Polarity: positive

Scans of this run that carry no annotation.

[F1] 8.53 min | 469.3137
198.960 21
200.951 28
208.887 39
210.188 20
226.950 22
239.167 24
262.922 19
264.946 25
272.906 19
283.179 100
294.921 36
331.925 24
381.790 32
451.359 27

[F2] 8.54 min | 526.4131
198.957 43
216.928 23
221.143 24
226.953 74
260.897 16
262.926 16
275.892 30
290.949 17
327.201 100
402.925 45
423.865 17
430.920 19
431.918 21
477.826 20

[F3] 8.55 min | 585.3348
198.958 22
200.949 26
203.074 20
220.939 25
226.951 100
288.924 33
306.899 18
331.920 17
371.228 30
379.918 18
382.919 25
414.883 20
450.920 17
585.343 27

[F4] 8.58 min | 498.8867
216.921 10
225.049 7
226.951 100
283.177 11
283.188 11
294.942 7
308.903 5
322.961 10
361.027 5
362.925 11
364.979 6
428.824 6
430.843 9
497.381 8

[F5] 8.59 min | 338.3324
203.072 42
208.954 39
211.100 32
225.060 100
231.934 50
240.227 27
245.115 28
254.241 33
275.888 50
298.872 30
305.145 40
306.687 29
321.304 27
336.295 28

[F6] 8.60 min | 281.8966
196.116 9
196.957 9
201.044 16
204.084 11
204.942 9
214.927 10
220.056 9
220.936 9
241.094 9
244.974 10
250.176 52
251.195 9
279.092 9
280.098 100

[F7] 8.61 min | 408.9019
195.123 100
195.137 29
195.157 23
200.962 12
220.932 15
226.951 24
271.072 12
271.970 13
272.945 20
288.939 15
305.947 18
338.795 13
406.336 19
407.252 19

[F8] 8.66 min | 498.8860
225.050 11
226.950 100
226.983 13
283.173 12
284.179 8
293.041 9
322.950 9
336.814 12
352.880 8
361.033 14
362.034 11
362.926 18
362.945 9
362.960 8

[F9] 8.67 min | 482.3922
194.928 8
226.952 28
283.172 100
288.926 10
334.806 10
346.274 8
356.926 12
366.932 8
378.020 10
394.290 8
410.859 8
422.949 8
427.808 10
453.866 11

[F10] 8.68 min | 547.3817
198.957 5
211.027 10
211.044 6
226.951 29
305.137 100
306.144 19
323.148 34
324.152 6
324.161 5
332.915 5
336.800 10
337.796 6
452.913 5
489.809 13

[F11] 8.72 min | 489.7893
200.955 37
216.920 38
216.932 53
220.930 30
226.953 100
226.970 34
274.987 38
284.921 38
288.923 47
325.916 22
422.877 29
423.028 24
424.896 35
439.051 27

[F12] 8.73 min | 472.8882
200.951 100
220.933 18
226.875 12
226.953 24
248.883 12
267.099 11
268.906 19
278.907 14
292.925 19
294.924 27
336.925 34
379.028 21
407.019 13
470.330 11

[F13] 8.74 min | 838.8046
216.921 16
226.952 100
227.960 7
242.927 13
254.947 6
288.933 7
362.926 19
430.917 17
450.897 8
558.859 7
572.845 8
582.713 8
702.863 9
770.866 7

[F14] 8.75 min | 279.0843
195.013 12
195.137 11
201.017 11
201.046 100
202.053 10
202.992 17
212.128 10
217.195 10
219.059 86
219.093 19
230.967 11
236.038 17
250.181 10
261.188 17

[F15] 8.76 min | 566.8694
225.054 16
226.953 100
226.978 16
228.973 7
294.859 8
294.942 13
340.951 8
346.917 7
362.927 48
362.949 11
430.835 8
430.917 39
498.911 7
520.884 7

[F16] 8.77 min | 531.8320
198.957 26
200.952 30
226.950 100
262.922 23
312.804 31
317.798 23
326.895 19
329.218 49
330.905 21
354.803 22
396.878 25
471.795 28
489.802 31
489.820 22

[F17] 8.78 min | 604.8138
198.959 30
200.958 18
201.158 16
225.054 20
226.953 100
267.926 35
270.956 20
270.979 20
288.922 28
314.855 18
316.925 20
336.929 38
398.832 17
402.884 19

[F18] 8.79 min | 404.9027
195.137 15
200.952 100
222.931 13
283.274 15
291.213 19
339.161 21
340.041 22
345.127 13
357.045 14
357.826 13
360.327 25
361.321 14
376.263 13
380.034 14

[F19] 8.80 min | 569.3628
220.936 11
220.949 16
226.952 100
226.967 20
226.986 14
292.932 14
294.940 16
362.931 24
368.888 13
371.232 35
420.881 14
489.806 13
502.935 15
525.790 13

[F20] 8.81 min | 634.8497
225.055 31
226.949 100
226.973 11
236.924 11
263.949 8
288.923 16
294.930 13
338.952 13
362.922 61
415.886 23
430.914 63
491.808 9
494.908 9
524.894 9

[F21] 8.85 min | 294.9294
203.036 27
203.110 31
203.942 33
217.084 25
221.119 86
225.054 79
226.951 100
235.057 31
249.115 25
261.102 27
262.189 28
269.014 25
270.191 35
277.180 25

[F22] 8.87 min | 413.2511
213.963 33
226.952 69
226.967 57
230.900 33
232.907 39
250.916 33
262.928 35
301.138 100
308.868 37
315.867 35
336.935 36
345.071 86
345.083 51
399.832 43

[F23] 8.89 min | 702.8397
198.952 14
226.950 100
226.969 26
242.925 13
252.906 9
265.929 9
267.937 13
288.965 7
328.919 10
346.856 8
362.921 7
416.867 8
430.909 38
432.908 8

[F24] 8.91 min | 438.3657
226.948 17
232.908 23
239.150 100
240.150 11
259.011 8
288.931 11
300.903 12
301.206 8
304.964 16
342.998 11
369.979 9
371.177 10
379.020 8
381.942 8

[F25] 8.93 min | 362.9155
199.169 10
201.866 10
208.884 21
218.873 26
225.053 17
226.952 100
229.048 10
232.867 12
238.895 15
248.936 10
288.923 11
298.935 17
305.014 11
331.930 16

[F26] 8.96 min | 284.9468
201.155 85
209.134 82
216.924 74
217.139 67
219.173 85
219.877 87
237.185 64
238.153 59
250.181 100
252.181 74
254.920 64
254.979 85
265.217 77
272.066 67

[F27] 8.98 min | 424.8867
203.060 11
203.073 32
220.932 34
220.949 17
226.946 9
239.151 66
245.119 100
272.972 9
288.918 39
324.333 22
328.018 11
355.019 9
377.855 11
422.206 9

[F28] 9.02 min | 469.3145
200.954 58
226.948 22
226.952 31
241.157 23
245.119 28
254.892 28
262.923 30
283.174 100
284.183 23
288.923 43
294.917 30
331.944 29
336.926 29
355.898 24

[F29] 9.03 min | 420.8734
198.955 19
211.013 15
216.923 100
221.172 16
225.055 40
226.948 54
253.914 16
282.967 15
290.706 17
296.167 16
304.795 20
322.955 21
324.973 26
351.062 17

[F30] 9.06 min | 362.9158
218.110 8
225.059 28
226.055 10
226.886 13
226.954 100
226.989 12
228.059 11
236.872 9
250.840 10
294.873 13
310.872 9
326.948 9
360.374 15
361.327 9

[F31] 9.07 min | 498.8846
225.039 5
225.052 20
226.951 100
227.955 7
228.957 4
283.175 9
288.922 5
293.038 5
294.931 6
361.033 5
362.927 22
362.973 4
392.833 4
430.861 4

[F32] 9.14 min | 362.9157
223.105 13
224.876 14
225.052 65
225.908 24
226.951 100
226.987 21
227.965 16
238.900 13
281.874 13
285.949 13
300.027 13
300.117 15
315.957 27
322.919 13

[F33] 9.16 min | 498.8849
206.905 6
225.053 11
226.050 8
226.951 100
226.974 5
227.956 5
283.173 10
294.947 10
313.916 5
361.034 6
362.926 10
393.317 5
430.831 5
452.836 5

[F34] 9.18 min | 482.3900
200.947 11
226.953 61
232.906 11
239.897 11
260.210 11
278.895 13
283.175 100
283.207 10
284.177 14
326.845 11
352.936 14
376.988 10
423.309 10
471.812 11

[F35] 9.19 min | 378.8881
195.123 29
197.892 30
208.886 35
226.893 100
232.074 48
243.947 27
278.925 45
296.937 85
299.860 24
316.962 25
322.939 35
337.975 76
377.311 30
377.317 45

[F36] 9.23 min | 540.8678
200.951 100
225.060 20
225.096 14
226.952 72
270.956 20
270.983 14
327.201 42
336.930 51
336.963 15
348.892 17
371.225 14
385.870 14
404.919 47
478.866 18

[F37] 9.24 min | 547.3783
211.023 10
226.952 17
226.970 14
232.910 6
272.940 12
305.137 100
305.174 6
305.186 6
306.140 7
323.147 20
398.824 6
434.914 6
458.865 7
489.802 7

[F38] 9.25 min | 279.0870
194.995 23
201.044 93
202.050 44
202.066 11
203.013 36
205.017 20
209.085 12
217.080 11
219.057 100
220.055 22
220.081 13
237.124 13
238.056 24
277.261 15

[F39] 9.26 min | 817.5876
200.957 31
226.950 100
242.930 26
243.060 16
271.096 40
271.112 15
357.145 17
362.924 30
362.941 21
381.868 16
396.903 15
430.916 19
517.428 16
696.903 16

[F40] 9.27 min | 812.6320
197.079 100
216.920 11
226.952 56
226.964 12
226.988 14
235.097 22
237.111 37
264.128 11
288.932 10
362.930 13
428.879 10
795.629 14
796.625 15
797.629 11

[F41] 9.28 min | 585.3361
198.954 15
225.055 31
226.953 100
226.968 35
362.915 13
371.226 13
399.915 18
436.869 13
438.009 12
447.913 11
456.904 13
470.839 12
474.028 13
514.913 16

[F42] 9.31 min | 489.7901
195.906 23
216.922 35
225.052 47
226.951 100
228.953 26
288.924 34
304.966 34
327.006 25
352.897 34
395.006 30
399.808 24
401.894 30
422.875 29
424.918 23

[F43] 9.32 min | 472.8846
200.889 11
200.951 100
200.974 21
208.890 16
226.953 20
244.897 14
268.903 15
275.788 12
294.916 19
300.889 14
379.025 14
413.268 14
426.988 11
471.357 12

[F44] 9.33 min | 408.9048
195.123 100
197.191 13
204.959 18
226.950 21
239.148 27
270.947 19
272.940 13
311.034 13
311.040 19
314.942 12
339.034 17
360.242 12
384.803 12
407.336 17

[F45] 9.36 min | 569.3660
198.957 20
226.953 100
246.948 18
270.957 17
288.924 16
294.938 20
298.971 13
304.965 21
322.965 13
362.929 26
366.974 17
371.228 32
430.913 28
471.798 15

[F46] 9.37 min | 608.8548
198.951 28
200.954 53
226.954 100
242.928 33
267.937 21
336.925 68
356.909 23
361.032 35
361.037 25
362.929 25
362.977 26
404.916 30
472.894 32
566.889 23

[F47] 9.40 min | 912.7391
198.955 12
216.927 17
226.954 100
242.925 12
243.943 17
261.222 13
263.241 12
279.234 23
599.503 27
600.499 17
600.518 13
615.506 63
616.490 12
616.510 24

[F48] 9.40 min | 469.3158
200.952 28
226.951 27
245.121 23
262.925 19
270.954 24
283.175 100
283.230 26
294.920 22
330.914 19
331.921 29
374.913 18
388.970 16
435.246 16
469.312 29

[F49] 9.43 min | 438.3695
216.921 14
226.955 20
232.904 45
232.917 11
239.149 100
300.898 11
301.219 15
344.986 13
363.926 14
371.155 12
381.940 12
395.922 15
409.943 19
409.964 13

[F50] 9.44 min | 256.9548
195.159 53
196.122 45
199.018 100
201.044 82
201.812 20
208.026 51
210.942 22
223.066 40
223.112 38
224.105 49
226.181 33
228.980 55
255.265 42

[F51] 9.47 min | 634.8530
225.059 12
226.054 12
226.952 100
226.989 11
268.909 12
294.933 16
306.858 11
362.901 13
362.918 75
362.930 59
430.849 16
430.917 50
500.778 12
560.901 12

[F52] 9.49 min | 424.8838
195.057 17
203.072 19
220.935 59
239.141 33
239.157 28
245.119 100
245.138 27
252.902 15
288.925 70
301.203 15
329.931 18
331.924 24
331.928 25
365.793 15

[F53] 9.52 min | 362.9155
208.881 11
218.863 20
224.880 11
225.053 44
226.910 10
226.953 100
226.979 12
227.039 10
227.951 10
238.922 13
262.214 10
291.200 11
295.952 9
360.716 11

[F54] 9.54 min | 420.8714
204.955 24
212.972 26
216.927 75
216.940 24
226.954 100
238.917 24
239.146 24
242.920 29
246.988 24
284.958 46
292.918 24
296.798 27
303.302 24
322.961 54

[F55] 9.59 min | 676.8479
198.955 20
199.133 18
200.951 88
200.973 24
226.955 100
226.969 17
288.936 18
300.940 28
336.924 26
360.932 18
404.901 24
430.838 21
430.912 17
663.463 18

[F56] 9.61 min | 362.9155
201.869 14
220.888 15
225.054 20
225.896 13
226.064 18
226.951 100
226.963 53
226.982 21
253.127 13
259.235 14
268.959 13
294.873 22
302.997 20
307.245 14

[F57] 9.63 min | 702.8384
198.955 20
225.056 13
226.952 100
227.963 20
272.935 15
362.933 41
362.938 41
362.961 13
430.914 57
430.923 39
498.904 24
566.888 17
567.876 14
683.999 14

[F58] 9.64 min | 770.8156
198.960 14
226.953 100
226.977 35
227.956 21
227.980 15
242.923 21
288.926 22
294.957 13
362.924 13
430.909 42
498.899 27
566.898 16
646.898 12
768.809 12

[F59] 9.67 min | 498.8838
225.053 26
226.057 4
226.180 6
226.952 100
226.991 4
283.175 18
284.192 4
293.038 5
294.947 4
322.944 4
322.954 7
361.026 4
362.919 10
362.931 9

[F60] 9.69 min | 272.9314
195.050 20
195.105 18
195.135 23
201.132 19
213.106 23
214.041 21
225.053 100
228.099 20
232.111 22
247.872 23
254.244 23
255.184 23
257.267 21
262.092 22
